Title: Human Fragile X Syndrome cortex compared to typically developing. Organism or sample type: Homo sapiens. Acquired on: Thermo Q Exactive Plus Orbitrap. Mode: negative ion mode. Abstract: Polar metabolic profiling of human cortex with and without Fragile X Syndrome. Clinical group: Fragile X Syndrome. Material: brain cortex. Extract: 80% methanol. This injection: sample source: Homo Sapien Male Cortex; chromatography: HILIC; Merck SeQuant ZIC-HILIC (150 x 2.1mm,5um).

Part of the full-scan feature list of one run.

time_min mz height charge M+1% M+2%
1.64 284.223 6.4e4 - - -
1.64 958.010 5.6e4 - - -
1.64 621.999 5.4e4 - - -
1.64 105.059 4.8e4 - - -
1.64 229.498 4.8e4 - - -
1.64 295.228 4.4e4 - - -
1.64 482.295 4.4e4 - - -
1.64 679.344 4.0e4 - - -
1.64 233.127 3.7e4 - - -
1.64 441.252 3.1e4 - - -
1.64 544.268 7.9e4 1 26 -
1.64 279.127 3.7e4 - - -
1.64 319.228 3.0e4 - - -
1.66 947.018 2.9e5 - - -
1.66 925.995 1.7e5 2 126 -
1.66 944.504 1.6e5 - - -
1.66 940.500 1.6e5 2 83 -
1.66 904.468 1.5e5 - - -
1.66 481.257 1.3e5 1 27 6
1.66 369.174 9.8e4 - - -
1.66 367.158 9.3e4 1 19 -
1.66 213.089 7.4e4 - - -
1.66 299.259 6.1e4 1 22 -
1.66 942.485 5.3e4 - - -
1.66 164.115 4.0e4 - - -
1.66 309.153 3.7e4 - - -
1.66 233.002 3.7e4 - - -
1.66 260.638 3.2e4 - - -
1.67 570.284 9.9e4 - - -
1.67 643.289 9.7e4 - - -
1.67 269.131 7.7e4 1 20 -
1.67 355.161 6.9e4 - - -
1.67 546.284 4.6e4 1 28 -
1.67 298.247 3.4e4 - - -
1.67 610.645 3.2e4 - - -
1.67 630.004 3.1e4 3 96 -
1.69 271.228 1.4e5 1 19 -
1.69 261.646 7.9e4 - - -
1.69 359.223 6.6e4 1 28 -
1.69 331.142 5.9e4 - - -
1.69 966.531 5.1e4 - - -
1.69 311.654 4.1e4 - - -
1.69 283.192 3.4e4 - - -
1.69 399.679 3.1e4 - - -
1.69 299.027 2.8e4 - - -
1.69 585.305 9.9e4 - - -
1.69 248.080 9.5e4 2 31 -
1.69 464.315 5.8e4 - - -
1.69 255.219 5.3e4 - - -
1.69 352.221 4.0e4 - - -
1.71 598.309 1.4e5 - - -
1.71 213.185 1.3e5 - - -
1.71 172.062 1.0e5 - - -
1.71 663.292 7.9e4 1 37 -
1.71 236.096 7.2e4 - - -
1.71 311.223 6.4e4 - - -
1.71 280.622 5.9e4 2 40 -
1.71 685.276 5.2e4 - - -
1.71 929.475 5.0e4 - - -
1.71 167.057 4.6e4 - - -
1.71 126.030 4.3e4 - - -
1.71 270.216 4.0e4 - - -
1.71 241.072 4.0e4 - - -
1.71 220.178 3.4e4 - - -
1.71 270.252 3.2e4 - - -
1.71 287.106 3.0e4 - - -
1.71 335.223 2.0e5 1 24 -
1.71 523.287 1.7e5 - - -
1.71 252.073 8.5e4 - - -
1.71 599.361 4.2e4 - - -
1.71 255.197 3.5e4 - - -
1.71 644.293 3.3e4 - - -
1.71 315.254 3.2e4 - - -
1.71 469.365 3.1e4 - - -
1.71 390.232 3.1e4 - - -
1.73 244.138 1.0e5 - - -
1.73 86.023 7.6e4 - - -
1.73 117.018 5.8e4 - - -
1.73 254.623 3.9e4 - - -
1.73 243.196 3.6e4 - - -
1.73 207.139 3.5e4 - - -
1.73 349.202 2.8e4 - - -
1.74 313.239 9.9e4 - - -
1.74 478.294 9.5e4 1 32 -
1.74 375.218 8.1e4 - - -
1.74 524.279 7.1e4 1 47 -
1.74 288.128 5.8e4 - - -
1.74 436.283 3.4e4 - - -
1.74 520.269 2.9e4 - - -
1.76 336.128 1.3e5 - - -
1.76 512.269 8.2e4 - - -
1.76 256.132 8.2e4 - - -
1.76 167.143 7.9e4 - - -
1.76 249.149 5.5e4 - - -
1.76 197.154 4.7e4 - - -
1.76 96.976 4.5e4 - - -
1.76 135.944 4.5e4 - - -
1.76 194.100 4.4e4 - - -
1.76 241.181 4.2e4 - - -
1.76 138.019 3.7e4 - - -
